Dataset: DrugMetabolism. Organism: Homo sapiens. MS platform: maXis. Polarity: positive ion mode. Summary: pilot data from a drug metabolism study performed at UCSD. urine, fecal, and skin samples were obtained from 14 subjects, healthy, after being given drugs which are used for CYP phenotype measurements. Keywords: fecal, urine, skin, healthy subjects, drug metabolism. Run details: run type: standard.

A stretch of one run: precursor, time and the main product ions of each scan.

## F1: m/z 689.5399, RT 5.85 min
313.2990 (246), 331.3074 (518), 354.2938 (188), 377.2730 (322), 392.3072 (246), 523.4064 (195), 523.9068 (277), 524.4120 (875), 524.9101 (999), 525.4139 (925), 525.9104 (520), 526.4113 (191), 644.5923 (339), 686.6349 (320)

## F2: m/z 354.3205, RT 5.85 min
75.0190 (65), 77.0004 (106), 95.0103 (86), 117.0674 (138), 131.0855 (142), 147.0811 (96), 149.0985 (54), 295.2812 (48), 313.2910 (329), 314.2957 (62), 331.3023 (999), 332.3062 (142), 349.3127 (181), 354.3202 (526)

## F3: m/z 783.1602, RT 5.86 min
197.0089 (39), 223.0480 (40), 223.0685 (48), 224.0846 (47), 349.1432 (48), 351.3182 (59), 449.2943 (40), 449.8129 (49), 607.3936 (37), 705.4867 (40), 729.1242 (38), 779.4255 (37), 781.1893 (321), 783.1712 (999)

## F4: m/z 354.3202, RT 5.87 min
75.0194 (66), 76.9995 (81), 95.0105 (96), 117.0693 (118), 131.0862 (189), 147.0819 (86), 295.2806 (78), 313.2937 (455), 314.2928 (108), 331.3031 (999), 332.3050 (264), 333.2999 (65), 349.3133 (181), 354.3180 (551)

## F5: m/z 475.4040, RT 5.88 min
153.0025 (264), 171.0105 (294), 197.0139 (155), 214.9902 (136), 223.1159 (215), 228.9954 (160), 239.1096 (353), 389.2885 (178), 391.3126 (294), 433.2981 (896), 434.2989 (405), 435.3049 (192), 473.2888 (471), 475.4010 (999)

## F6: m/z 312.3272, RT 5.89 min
88.0707 (52), 117.0687 (128), 123.0435 (104), 131.0860 (54), 149.0565 (111), 169.0232 (52), 195.1405 (92), 209.1102 (52), 223.0455 (59), 223.1679 (61), 283.2435 (54), 299.0583 (64), 310.7628 (61), 312.3253 (999)

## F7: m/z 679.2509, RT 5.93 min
214.1408 (48), 243.1059 (58), 315.2926 (61), 337.1041 (627), 338.1046 (162), 338.3415 (188), 365.1392 (999), 366.1426 (335), 367.1402 (70), 400.7546 (64), 406.2068 (67), 426.2672 (59), 520.3203 (48), 677.4850 (100)

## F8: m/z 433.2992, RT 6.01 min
178.9989 (39), 194.9905 (59), 197.0104 (179), 198.9886 (71), 210.9905 (68), 213.0041 (203), 215.0009 (42), 229.0006 (208), 232.9931 (40), 247.0106 (97), 267.0896 (121), 281.1066 (116), 283.0848 (66), 433.2987 (999)

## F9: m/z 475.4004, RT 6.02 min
121.0102 (99), 137.0070 (92), 152.9977 (74), 155.0150 (103), 171.0118 (268), 223.1173 (186), 239.1080 (86), 240.1161 (103), 302.9863 (81), 391.3080 (309), 433.2969 (391), 434.3050 (230), 435.3097 (89), 475.4026 (999)

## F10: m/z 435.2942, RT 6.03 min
194.9926 (90), 197.0104 (122), 198.9890 (101), 213.0057 (231), 214.0062 (55), 214.9852 (94), 228.9999 (168), 231.0104 (64), 247.0107 (85), 267.0890 (179), 281.1028 (115), 283.0841 (64), 433.2983 (999), 435.2995 (200)

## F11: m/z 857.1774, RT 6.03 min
87.0407 (82), 239.0915 (130), 273.1849 (103), 299.0838 (94), 313.6970 (106), 356.0641 (91), 357.0803 (209), 373.0993 (118), 398.1619 (88), 408.1383 (121), 431.0975 (103), 445.1157 (106), 855.2133 (569), 857.1895 (999)

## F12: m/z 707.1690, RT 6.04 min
225.0506 (43), 299.0611 (52), 355.0703 (40), 356.0766 (57), 357.0664 (98), 365.1374 (90), 371.1068 (117), 372.0983 (94), 373.0992 (83), 374.0986 (66), 429.0851 (56), 431.0864 (53), 447.1266 (52), 707.1702 (999)

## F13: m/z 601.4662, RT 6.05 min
197.0105 (133), 213.0006 (113), 214.0097 (55), 214.9750 (60), 228.9993 (78), 283.0955 (48), 287.1238 (48), 301.0942 (53), 311.1935 (53), 331.9510 (50), 437.2451 (78), 451.2836 (53), 599.4753 (67), 601.4725 (999)

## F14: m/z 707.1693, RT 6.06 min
223.0622 (33), 299.0619 (28), 300.0638 (20), 355.0714 (39), 356.0713 (25), 357.0682 (34), 371.1006 (39), 372.1006 (46), 373.0995 (80), 431.0847 (28), 446.1192 (21), 447.1176 (42), 448.1179 (21), 707.1688 (999)

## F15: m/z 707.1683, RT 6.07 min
223.0622 (32), 297.0829 (19), 299.0642 (27), 301.0580 (25), 355.0702 (32), 356.0722 (42), 357.0673 (49), 371.1014 (43), 372.1013 (48), 373.1015 (58), 430.0891 (21), 431.0891 (32), 447.1192 (24), 707.1687 (999)

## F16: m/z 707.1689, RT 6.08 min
299.0647 (28), 355.0705 (43), 356.0709 (30), 357.0677 (51), 359.0300 (21), 371.1028 (51), 372.1010 (57), 373.0975 (76), 374.0987 (20), 431.0868 (30), 445.1196 (21), 446.1229 (22), 447.1182 (33), 707.1683 (999)

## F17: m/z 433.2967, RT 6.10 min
178.9976 (45), 194.9934 (48), 197.0093 (144), 198.9924 (41), 213.0061 (141), 214.9851 (62), 229.0004 (172), 231.0152 (46), 247.0118 (91), 267.0892 (127), 281.1055 (126), 282.1039 (41), 283.0834 (51), 433.2983 (999)

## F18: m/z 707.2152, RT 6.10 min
223.0602 (836), 297.0748 (347), 299.0587 (445), 301.0672 (402), 355.0683 (331), 356.0634 (358), 357.0708 (635), 365.1358 (999), 371.1035 (586), 372.1039 (662), 373.0980 (917), 374.1006 (537), 431.0879 (554), 447.1089 (581)

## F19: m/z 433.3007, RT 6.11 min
194.9957 (50), 197.0098 (101), 198.9897 (30), 210.9909 (25), 213.0052 (122), 214.9845 (79), 229.0003 (121), 232.9986 (29), 247.0116 (58), 267.0891 (108), 281.1039 (105), 283.0839 (34), 351.1847 (31), 433.2986 (999)

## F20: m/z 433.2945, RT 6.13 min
178.9992 (39), 180.9791 (33), 194.9944 (47), 197.0097 (84), 198.9910 (41), 210.9924 (29), 213.0057 (94), 214.9833 (46), 229.0001 (110), 247.0115 (66), 267.0877 (65), 281.1060 (113), 283.0840 (52), 433.2982 (999)

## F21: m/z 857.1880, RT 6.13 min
223.0621 (50), 225.0436 (54), 285.0034 (41), 300.0544 (45), 337.1182 (44), 355.0692 (111), 371.0956 (130), 372.1052 (115), 373.0934 (68), 430.0825 (51), 431.0992 (50), 432.0789 (55), 855.2110 (220), 857.1860 (999)

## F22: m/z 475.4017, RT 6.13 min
171.0101 (333), 214.9876 (94), 223.1151 (292), 229.0045 (206), 239.1143 (310), 267.0847 (107), 283.0876 (117), 384.3327 (130), 389.2825 (153), 391.3091 (112), 433.3028 (803), 434.3042 (404), 473.2881 (219), 475.4047 (999)

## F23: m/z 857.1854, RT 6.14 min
225.0502 (48), 299.0618 (87), 301.0699 (38), 361.0397 (38), 371.0990 (44), 372.1111 (54), 373.1020 (42), 374.1012 (31), 429.0901 (32), 430.0894 (34), 431.0894 (40), 447.1168 (35), 855.2056 (156), 857.1848 (999)

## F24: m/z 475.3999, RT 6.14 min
137.0090 (79), 155.0008 (81), 171.0117 (155), 213.0035 (87), 214.9828 (73), 223.1122 (201), 239.1087 (166), 247.0130 (82), 391.3048 (188), 433.2994 (477), 434.2345 (71), 434.3040 (198), 435.2976 (92), 475.4002 (999)

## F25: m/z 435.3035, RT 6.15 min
178.9997 (48), 194.9949 (85), 196.9729 (54), 197.0091 (135), 198.9899 (83), 210.9904 (77), 213.0032 (147), 214.9828 (119), 229.0009 (202), 231.0135 (62), 247.0107 (86), 267.0894 (108), 281.1071 (131), 433.2987 (999)

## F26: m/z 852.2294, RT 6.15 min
223.0643 (440), 225.0502 (221), 297.0817 (229), 299.0626 (634), 300.0601 (186), 301.0563 (186), 355.0703 (999), 359.0288 (205), 371.1000 (887), 372.0959 (224), 429.0917 (429), 430.0932 (218), 431.0848 (306), 445.1189 (509)

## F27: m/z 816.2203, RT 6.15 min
225.0385 (129), 239.0979 (151), 285.0082 (151), 299.0631 (515), 355.0667 (999), 356.0669 (383), 357.0756 (148), 359.0283 (325), 371.1016 (157), 415.0345 (143), 429.0811 (148), 432.0797 (134), 503.1083 (148), 577.1362 (148)

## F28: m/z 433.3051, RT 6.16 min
180.9787 (38), 194.9928 (34), 197.0099 (81), 198.9895 (41), 213.0045 (90), 229.0011 (116), 230.0002 (35), 247.0112 (48), 267.0890 (65), 281.1049 (97), 282.1089 (43), 283.0859 (48), 351.1836 (45), 433.2997 (999)

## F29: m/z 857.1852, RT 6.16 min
223.0654 (154), 297.0772 (45), 299.0692 (169), 300.0653 (46), 355.0739 (66), 357.0670 (54), 372.0991 (50), 373.0911 (62), 430.0898 (48), 445.1197 (55), 446.1145 (45), 447.1200 (50), 855.2070 (233), 857.1873 (999)

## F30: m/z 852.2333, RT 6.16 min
223.0602 (318), 286.0065 (137), 297.0848 (346), 299.0628 (511), 337.1110 (196), 355.0714 (999), 356.0721 (369), 357.0621 (183), 371.0986 (816), 372.1058 (206), 373.0939 (460), 429.0951 (253), 430.0905 (163), 445.1323 (395)
